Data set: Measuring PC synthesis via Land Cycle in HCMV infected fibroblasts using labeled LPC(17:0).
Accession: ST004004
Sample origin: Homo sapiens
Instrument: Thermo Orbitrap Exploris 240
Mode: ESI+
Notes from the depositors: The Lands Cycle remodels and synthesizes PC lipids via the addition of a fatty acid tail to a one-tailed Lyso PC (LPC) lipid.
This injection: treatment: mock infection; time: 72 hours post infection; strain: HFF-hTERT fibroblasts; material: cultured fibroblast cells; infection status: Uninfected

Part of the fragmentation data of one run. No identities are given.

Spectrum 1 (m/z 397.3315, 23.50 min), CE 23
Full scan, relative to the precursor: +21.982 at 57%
>20%	397.3312 346.9744 268.2409 161.8401 58.0277

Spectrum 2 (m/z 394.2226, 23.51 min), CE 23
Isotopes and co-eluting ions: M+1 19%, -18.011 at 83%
>20%	353.7037 261.9575 129.0493 103.0187 55.0804

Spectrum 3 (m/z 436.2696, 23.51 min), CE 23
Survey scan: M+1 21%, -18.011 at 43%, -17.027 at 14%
>20%	404.7899 326.7109 286.7722 280.3257 167.0081 70.8949

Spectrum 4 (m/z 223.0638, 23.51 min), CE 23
>20%	223.0637
<20%	179.1259 145.9379 132.0046 115.0994 75.0279 66.0353

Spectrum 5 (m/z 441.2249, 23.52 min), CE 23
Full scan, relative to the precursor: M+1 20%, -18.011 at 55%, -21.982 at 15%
>20%	441.2244
<20%	378.8036 259.1213 224.1969 203.2149 177.9658 135.1620 119.0815 95.1105

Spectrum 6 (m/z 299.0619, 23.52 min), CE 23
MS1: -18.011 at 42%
>20%	174.8319 95.9260 74.8897

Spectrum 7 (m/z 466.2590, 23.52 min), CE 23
>20%	425.9685 300.2773 251.9174 224.8094 160.0612 115.1336 92.8762 55.0184

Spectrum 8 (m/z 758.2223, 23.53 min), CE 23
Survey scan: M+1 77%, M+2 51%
>20%	503.1067 429.0889 415.0372 359.0290 355.0699 299.0617 281.0510
<20%	500.1478 470.2098 369.1229 341.0182 295.1035 239.0949 225.0434 221.0846 184.1261 167.0556 149.0449 80.9480

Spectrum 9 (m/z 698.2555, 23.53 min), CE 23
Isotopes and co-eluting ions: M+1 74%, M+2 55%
>20%	618.4854 417.9134 369.1214 295.1035 202.0656 94.9483 88.9780 87.8917 86.0864

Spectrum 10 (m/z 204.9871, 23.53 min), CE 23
>20%	204.9866
<20%	96.0129 84.9597

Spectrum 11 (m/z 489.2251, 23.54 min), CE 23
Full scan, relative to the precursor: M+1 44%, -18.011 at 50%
>20%	489.2249
<20%	472.0067 380.8344 342.7282 271.9680 168.1535 113.8821

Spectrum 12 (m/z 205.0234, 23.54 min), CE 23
>20%	205.0233 136.0115 81.8715 56.0616

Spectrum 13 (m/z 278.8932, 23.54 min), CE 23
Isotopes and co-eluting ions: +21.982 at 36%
>20%	162.4297 115.8436 81.2735 76.2848 65.4719

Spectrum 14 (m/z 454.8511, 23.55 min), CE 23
>20%	366.7225 277.0637 85.9943 84.9069

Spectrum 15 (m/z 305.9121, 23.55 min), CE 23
>20%	213.9685 178.5291 177.3380 132.7370 114.7087 81.0966 65.7773 63.2986 55.5439 53.7555 53.3078

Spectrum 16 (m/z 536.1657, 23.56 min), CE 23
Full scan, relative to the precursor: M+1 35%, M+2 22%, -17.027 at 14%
>20%	519.2661 518.8971 503.1087 415.0387 406.4656 377.0468 306.8306 299.0617 281.0502 238.2423 178.8662 128.9313 120.1076

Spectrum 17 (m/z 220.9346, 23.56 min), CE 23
>20%	90.9765
<20%	186.8161 83.8963

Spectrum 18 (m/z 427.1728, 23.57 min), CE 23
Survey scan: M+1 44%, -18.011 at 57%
>20%	427.1728 386.0446 380.3075 373.6736 209.9299 195.2042 149.8693 148.0575 75.1041

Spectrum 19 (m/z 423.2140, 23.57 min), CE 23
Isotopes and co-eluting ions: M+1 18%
>20%	423.2134
<20%	406.2980 202.0661 132.8571 113.9014

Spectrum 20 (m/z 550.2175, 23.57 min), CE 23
>20%	445.7372 413.2286 379.6882 196.9776 88.9782

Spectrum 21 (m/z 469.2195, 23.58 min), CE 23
>20%	469.2200 362.0193 325.0048 178.8358 69.9705

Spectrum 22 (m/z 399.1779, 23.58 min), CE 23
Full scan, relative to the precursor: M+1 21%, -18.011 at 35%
>20%	399.1779
<20%	370.8804 197.9828 104.1263 90.0920 81.0011

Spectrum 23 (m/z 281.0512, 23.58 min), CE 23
>20%	182.0393 121.8886 108.9309 83.0199

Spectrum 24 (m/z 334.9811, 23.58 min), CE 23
>20%	205.0238 145.1336 124.8636 94.9240

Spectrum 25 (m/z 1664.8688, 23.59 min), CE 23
>20%	1367.8292 1184.1908 1121.3916 1029.0869 716.8835 607.1501 578.3339 521.1510 487.4930 332.2332 299.0345

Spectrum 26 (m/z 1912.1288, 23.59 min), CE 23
>20%	1343.3739 411.8069 179.2453 178.0653

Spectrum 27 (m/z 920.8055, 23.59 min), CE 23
>20%	840.1003 615.3078 347.3449 159.8774 148.1108 126.1507 107.9665

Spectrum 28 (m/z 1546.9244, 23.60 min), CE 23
>20%	1344.5037 1079.0090 908.5596 894.2290 812.7301 544.0386 543.9795 463.1227 391.6221 176.1683

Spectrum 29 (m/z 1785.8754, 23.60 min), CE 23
>20%	1620.4740 1603.9581 1487.5990 1296.4325 1067.1257 1039.9729 824.8508 763.1078 487.3279 482.8284 430.3075 415.3074 239.8684 202.0887

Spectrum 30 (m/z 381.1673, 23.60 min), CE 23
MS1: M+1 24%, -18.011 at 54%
>20%	381.1669
<20%	330.1495 120.0547 89.7374 62.1026 50.5028

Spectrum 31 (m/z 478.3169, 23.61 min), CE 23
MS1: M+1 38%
>20%	356.4545 107.3310 92.7850 77.7631 75.8240 71.0724 69.2107 66.9394 57.8894

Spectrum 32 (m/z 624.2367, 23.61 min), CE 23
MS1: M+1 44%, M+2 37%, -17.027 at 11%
>20%	374.1967 323.6553 315.3925 298.1007 136.1437 81.9565 71.9198

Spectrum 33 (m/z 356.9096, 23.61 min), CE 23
>20%	355.1646 324.0545 287.8597 277.8796 219.9404 117.0036 103.0658 95.0816

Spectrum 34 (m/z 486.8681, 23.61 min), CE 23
>20%	335.6660 230.1177 203.0712 202.0658 83.0865 79.0344

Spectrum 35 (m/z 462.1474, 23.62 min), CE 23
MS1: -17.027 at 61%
>20%	402.5226 306.2773 230.5021 198.0262 183.4132 102.3822 84.4471 82.4854 79.5584 65.6776

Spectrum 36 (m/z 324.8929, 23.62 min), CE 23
>20%	282.6511 262.5302 256.9070 160.7270 150.1383 99.4487 97.1935 73.2739 57.0703 55.1216 50.6962

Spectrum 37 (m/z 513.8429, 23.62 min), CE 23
>20%	461.8485 428.8332 181.0395 91.0587 86.0090 64.9116

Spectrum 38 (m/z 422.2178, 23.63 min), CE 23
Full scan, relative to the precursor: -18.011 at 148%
>20%	94.7162 94.4431 93.1026 90.3524 84.0603 63.4288 62.1151 61.3490 60.2552 54.7379

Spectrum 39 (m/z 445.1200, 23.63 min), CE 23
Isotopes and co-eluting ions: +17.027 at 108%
>20%	359.0301 332.9147 305.0414 287.9008 85.0883

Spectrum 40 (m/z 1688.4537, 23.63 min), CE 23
>20%	1475.8918 793.1765 668.6551 462.6744 363.9888 312.1324 235.8953 203.0706

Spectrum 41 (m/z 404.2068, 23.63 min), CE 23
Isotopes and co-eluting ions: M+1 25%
>20%	244.0444 237.7273 204.9869 83.0798

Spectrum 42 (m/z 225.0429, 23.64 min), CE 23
>20%	225.0431 212.1559 123.0282 115.1122 69.9156

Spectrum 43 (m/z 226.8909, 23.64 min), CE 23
>20%	130.7526 123.2098 113.8968 92.2652 90.9767 85.2334 51.2476

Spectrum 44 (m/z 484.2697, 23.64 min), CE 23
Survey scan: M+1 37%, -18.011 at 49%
>20%	398.2769 280.1368 202.9694 147.9634 62.0626

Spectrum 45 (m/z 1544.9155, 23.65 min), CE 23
>20%	948.0236 909.6465 355.0692 286.0008 193.6313

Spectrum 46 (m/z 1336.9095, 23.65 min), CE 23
>20%	821.6231 742.4268 645.8069 623.6077 462.4825 382.6999 284.7386

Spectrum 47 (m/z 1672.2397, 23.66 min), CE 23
>20%	1400.2904 1336.5365 1239.2758 971.9128 310.4022 309.4747 225.5734 220.8498 201.6018

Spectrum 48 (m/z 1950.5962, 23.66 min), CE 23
>20%	1573.3478 1006.7162 942.2360 773.1203 705.8572 519.8845 407.8305 206.3690

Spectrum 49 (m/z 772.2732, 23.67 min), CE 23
>20%	702.3945 702.1962 670.3539 585.0271 225.8016

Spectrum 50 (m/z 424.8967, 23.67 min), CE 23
>20%	300.8878 294.2383 228.8838 222.0004 202.0656 106.8439 91.9944 63.0830 61.9487

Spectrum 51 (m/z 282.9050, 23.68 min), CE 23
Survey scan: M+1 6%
>20%	276.9203 207.1372 151.8440 133.0071

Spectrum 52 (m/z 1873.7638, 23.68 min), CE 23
>20%	1691.3354 1482.2633 775.8394 349.7739 239.8266 238.8346 164.3488

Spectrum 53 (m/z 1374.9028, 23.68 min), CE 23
>20%	1327.1855 1032.4456 1002.0046 631.7361 587.2032 412.7278 363.2063 308.9038 307.8104 215.9110

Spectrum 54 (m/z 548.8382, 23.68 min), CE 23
>20%	487.9329 441.2226 413.7906 363.6913 275.0486 250.0366 243.7562 239.2703 204.9938 202.0890 69.0121

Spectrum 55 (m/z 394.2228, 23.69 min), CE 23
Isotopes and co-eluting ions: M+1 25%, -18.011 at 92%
>20%	352.7392 285.3408 240.8528 224.0197

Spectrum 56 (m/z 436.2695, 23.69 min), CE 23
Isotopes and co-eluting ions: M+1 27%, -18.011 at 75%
>20%	275.9651 147.7220 136.6103 126.4328 113.1127 111.5792 83.6965 79.2957 76.1153

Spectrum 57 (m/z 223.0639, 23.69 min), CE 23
>20%	223.0637
<20%	181.8447 133.1732 54.0135

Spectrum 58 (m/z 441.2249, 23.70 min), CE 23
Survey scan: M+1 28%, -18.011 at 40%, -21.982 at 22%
>20%	441.2247
<20%	378.9041 364.9569 231.2269 78.0889 72.9150 61.9688 60.0428

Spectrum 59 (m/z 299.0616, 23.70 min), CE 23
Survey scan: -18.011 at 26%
>20%	261.9904 233.6179 193.3183 190.9602 147.4079 144.5219 126.3688 96.1681 94.5423 91.6384 91.2584 50.8054

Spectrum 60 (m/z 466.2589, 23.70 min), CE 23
>20%	452.8787 309.8302 246.7334 224.1869 144.8235 91.9207 70.9015 64.9927 64.9901 52.9380
